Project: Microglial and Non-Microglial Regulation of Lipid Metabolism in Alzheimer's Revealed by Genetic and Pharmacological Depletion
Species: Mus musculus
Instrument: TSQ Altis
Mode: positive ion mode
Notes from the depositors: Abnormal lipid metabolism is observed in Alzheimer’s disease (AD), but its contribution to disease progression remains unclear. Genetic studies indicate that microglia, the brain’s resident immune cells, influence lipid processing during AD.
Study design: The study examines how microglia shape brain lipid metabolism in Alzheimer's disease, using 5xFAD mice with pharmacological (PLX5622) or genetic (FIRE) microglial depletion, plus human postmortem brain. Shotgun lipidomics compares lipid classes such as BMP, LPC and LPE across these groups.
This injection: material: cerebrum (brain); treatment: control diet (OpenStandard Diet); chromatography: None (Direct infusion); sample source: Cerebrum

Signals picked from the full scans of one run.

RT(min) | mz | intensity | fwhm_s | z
6.32 | 941.3 | 2.6e5 | 10 | -
6.33 | 824.2 | 4.4e5 | 10 | -
6.33 | 934.6 | 2.5e5 | 16 | -
6.33 | 650.5 | 2.5e5 | 59 | -
6.33 | 983.2 | 2.2e5 | 10 | -
6.35 | 633.9 | 4.6e5 | 6 | 1
6.35 | 884.6 | 3.7e5 | 29 | -
6.35 | 624.9 | 2.7e5 | 15 | -
6.35 | 983.9 | 2.6e5 | 27 | -
6.35 | 959.1 | 2.2e5 | 12 | -
6.36 | 867.9 | 7.4e5 | 6 | -
6.36 | 748.5 | 4.8e5 | 14 | -
6.36 | 927.9 | 2.6e5 | 22 | -
6.36 | 961.1 | 2.3e5 | 41 | -
6.37 | 691.2 | 3.7e5 | 6 | -
6.37 | 942.1 | 2.7e5 | 10 | 1
6.37 | 661.2 | 2.7e5 | 6 | -
6.37 | 917.1 | 2.2e5 | 16 | -
6.37 | 976.6 | 2.2e5 | 31 | -
6.39 | 635.7 | 3.0e5 | 10 | -
6.39 | 923.7 | 2.3e5 | 25 | -
6.40 | 876.5 | 4.5e5 | 6 | -
6.40 | 651.1 | 3.5e5 | 6 | -
6.40 | 657.9 | 2.8e5 | 11 | -
6.40 | 946.0 | 2.6e5 | 12 | -
6.40 | 960.7 | 2.4e5 | 34 | -
6.40 | 987.1 | 2.2e5 | 6 | -
6.41 | 643.4 | 4.9e5 | 12 | -
6.41 | 671.3 | 3.6e5 | 14 | -
6.41 | 703.2 | 3.4e5 | 18 | -
6.41 | 970.3 | 2.8e5 | 6 | -
6.41 | 977.7 | 2.4e5 | 18 | -
6.41 | 972.3 | 2.4e5 | 12 | -
6.43 | 689.0 | 3.5e5 | 14 | -
6.43 | 721.1 | 2.7e5 | 8 | -
6.43 | 924.6 | 2.5e5 | 50 | -
6.43 | 906.5 | 2.4e5 | 26 | -
6.43 | 932.2 | 2.1e5 | 24 | -
6.44 | 912.7 | 2.9e5 | 11 | -
6.44 | 937.9 | 2.7e5 | 11 | -
6.44 | 974.3 | 2.3e5 | 9 | -
6.44 | 950.5 | 2.3e5 | 6 | -
6.45 | 715.3 | 4.2e5 | 5 | -
6.45 | 881.2 | 3.8e5 | 6 | -
6.45 | 702.2 | 2.5e5 | 6 | -
6.45 | 852.0 | 2.2e5 | 10 | -
6.45 | 976.3 | 2.2e5 | 4 | -
6.47 | 697.9 | 3.9e5 | 14 | -
6.47 | 899.1 | 3.5e5 | 6 | -
6.47 | 939.8 | 3.3e5 | 26 | -
6.47 | 826.8 | 3.2e5 | 6 | -
6.47 | 619.8 | 3.1e5 | 7 | -
6.47 | 613.6 | 3.0e5 | 16 | -
6.47 | 927.4 | 2.2e5 | 17 | -
6.47 | 962.6 | 2.2e5 | 37 | -
6.48 | 886.0 | 3.0e5 | 11 | -
6.48 | 676.0 | 2.9e5 | 10 | -
6.48 | 730.1 | 2.4e5 | 13 | -
6.48 | 953.6 | 2.3e5 | 15 | -
6.48 | 676.9 | 2.3e5 | 13 | -
6.49 | 613.1 | 4.0e5 | 14 | -
6.49 | 748.0 | 3.9e5 | 15 | -
6.49 | 691.5 | 3.7e5 | 45 | -
6.49 | 895.5 | 3.4e5 | 25 | -
6.49 | 925.4 | 2.3e5 | 26 | -
6.51 | 995.9 | 2.5e5 | 53 | -
6.51 | 924.2 | 2.3e5 | 19 | -
6.52 | 889.6 | 6.2e5 | 3 | -
6.52 | 861.9 | 2.9e5 | 11 | -
6.52 | 894.1 | 2.7e5 | 9 | -
6.52 | 997.7 | 2.4e5 | 30 | -
6.52 | 991.8 | 2.3e5 | 24 | 1
6.53 | 969.8 | 3.6e5 | 28 | -
6.53 | 930.5 | 2.6e5 | 24 | -
6.53 | 968.8 | 2.5e5 | 24 | -
6.53 | 999.4 | 2.4e5 | 4 | -
6.55 | 885.7 | 7.5e5 | 24 | -
6.55 | 882.8 | 3.1e5 | 22 | -
6.55 | 957.9 | 2.9e5 | 36 | -
6.56 | 854.4 | 3.7e5 | 5 | -
6.56 | 709.7 | 3.6e5 | 6 | -
6.56 | 828.4 | 3.4e5 | 6 | -
6.56 | 618.7 | 2.7e5 | 14 | -
6.56 | 892.3 | 2.6e5 | 10 | -
6.56 | 890.0 | 2.3e5 | 21 | -
6.57 | 745.2 | 3.6e5 | 6 | -
6.59 | 905.6 | 5.2e5 | 10 | -
6.59 | 733.2 | 4.1e5 | 13 | -
6.59 | 635.5 | 3.5e5 | 29 | -
6.59 | 897.5 | 3.2e5 | 7 | -
6.59 | 677.5 | 2.9e5 | 17 | -
6.59 | 978.2 | 2.3e5 | 19 | -
6.59 | 895.0 | 2.2e5 | 10 | -
6.60 | 713.7 | 3.0e5 | 3 | -
6.60 | 726.6 | 2.7e5 | 21 | -
6.60 | 607.7 | 2.6e5 | 42 | -
6.60 | 676.5 | 2.6e5 | 36 | -
6.60 | 985.2 | 2.3e5 | 11 | -
6.61 | 657.2 | 2.9e5 | 9 | -
6.61 | 641.1 | 2.9e5 | 19 | -
6.63 | 914.1 | 4.9e5 | 8 | -
6.63 | 868.1 | 2.7e5 | 4 | -
6.63 | 718.9 | 2.5e5 | 7 | -
6.63 | 658.2 | 2.3e5 | 5 | -
6.64 | 652.3 | 3.7e5 | 6 | -
6.64 | 688.8 | 3.1e5 | 6 | -
6.64 | 727.8 | 3.0e5 | 9 | -
6.64 | 900.2 | 2.2e5 | 15 | -
6.65 | 749.5 | 7.0e5 | 48 | -
6.65 | 639.1 | 2.9e5 | 50 | -
6.65 | 964.8 | 2.3e5 | 10 | -
6.65 | 668.8 | 2.3e5 | 12 | -
6.67 | 663.0 | 2.7e5 | 6 | -
6.67 | 973.8 | 2.4e5 | 23 | -
6.67 | 992.1 | 2.3e5 | 19 | -
6.68 | 672.9 | 4.2e5 | 18 | -
6.68 | 860.2 | 3.6e5 | 9 | -
6.68 | 876.1 | 2.3e5 | 11 | -
6.69 | 828.4 | 3.3e5 | 7 | -
6.69 | 623.6 | 3.0e5 | 6 | -
6.69 | 939.9 | 2.7e5 | 10 | -
6.71 | 881.4 | 2.7e5 | 10 | -
6.71 | 918.4 | 2.4e5 | 15 | -
6.73 | 678.6 | 2.7e5 | 6 | -
6.73 | 970.5 | 2.6e5 | 4 | -
6.75 | 884.5 | 3.1e5 | 14 | -
6.75 | 856.9 | 2.5e5 | 7 | -
6.75 | 706.0 | 2.2e5 | 5 | -
6.75 | 648.1 | 2.2e5 | 11 | -
6.76 | 941.5 | 2.3e5 | 7 | -
6.76 | 920.8 | 2.3e5 | 7 | -
6.76 | 948.9 | 2.2e5 | 9 | -
6.76 | 986.2 | 2.2e5 | 6 | -
6.77 | 896.4 | 2.8e5 | 10 | -
6.79 | 729.3 | 3.6e5 | 9 | -
6.79 | 894.7 | 3.6e5 | 42 | -
6.79 | 869.7 | 3.2e5 | 14 | -
6.79 | 684.9 | 2.5e5 | 24 | -
6.81 | 617.9 | 2.8e5 | 8 | -
6.81 | 858.2 | 2.5e5 | 5 | -
6.81 | 890.0 | 2.3e5 | 6 | -
6.83 | 671.7 | 3.3e5 | 4 | -
6.83 | 708.8 | 3.3e5 | 9 | -
6.84 | 687.5 | 1.2e6 | 7 | -
6.84 | 703.2 | 2.6e5 | 5 | -
6.84 | 975.9 | 2.4e5 | 7 | -
6.85 | 601.0 | 5.4e5 | 6 | -
6.85 | 748.8 | 3.7e5 | 6 | -
6.87 | 963.8 | 2.7e5 | 34 | -
6.87 | 920.3 | 2.2e5 | 6 | -
6.88 | 903.6 | 2.9e5 | 39 | -
6.89 | 847.1 | 2.4e5 | 6 | -
6.91 | 933.1 | 2.6e5 | 14 | -
6.91 | 635.8 | 2.5e5 | 12 | -
6.91 | 934.7 | 2.3e5 | 18 | -
6.92 | 611.1 | 2.9e5 | 11 | -
6.93 | 648.5 | 5.9e5 | 6 | -
6.93 | 937.0 | 2.3e5 | 5 | -
6.95 | 778.0 | 4.8e5 | 10 | -
6.95 | 644.0 | 2.6e5 | 8 | -
